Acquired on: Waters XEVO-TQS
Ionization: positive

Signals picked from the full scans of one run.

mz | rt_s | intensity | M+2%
157.888 | 74 | 1.4e6 | -
133.169 | 76 | 3.4e6 | -
132.785 | 76 | 3.3e6 | -
86.932 | 76 | 3.1e6 | -
198.999 | 76 | 2.9e6 | -
223.268 | 76 | 2.6e6 | -
149.563 | 76 | 2.5e6 | -
221.155 | 76 | 2.5e6 | -
160.385 | 76 | 2.3e6 | -
133.233 | 76 | 2.3e6 | -
387.250 | 76 | 2.2e6 | -
221.027 | 76 | 2.1e6 | -
133.297 | 76 | 2.1e6 | -
181.069 | 76 | 1.8e6 | -
138.869 | 76 | 1.4e6 | -
224.229 | 79 | 6.7e6 | -
87.252 | 79 | 3.6e6 | -
85.139 | 79 | 3.5e6 | -
177.547 | 79 | 3.5e6 | -
87.188 | 79 | 3.4e6 | -
134.322 | 79 | 3.1e6 | -
87.124 | 79 | 2.7e6 | -
85.010 | 79 | 2.7e6 | -
279.809 | 79 | 2.5e6 | -
178.636 | 79 | 2.2e6 | -
84.882 | 79 | 2.1e6 | -
143.351 | 79 | 2.0e6 | -
84.114 | 81 | 3.4e6 | -
100.445 | 81 | 3.4e6 | -
235.819 | 81 | 2.6e6 | -
220.899 | 81 | 2.4e6 | -
149.179 | 81 | 2.1e6 | -
199.063 | 81 | 2.1e6 | -
101.341 | 81 | 1.8e6 | -
83.922 | 83 | 3.3e6 | -
84.178 | 83 | 3.2e6 | -
112.740 | 83 | 1.9e6 | -
134.066 | 85 | 4.9e6 | -
224.485 | 85 | 3.5e6 | -
130.031 | 85 | 3.0e6 | -
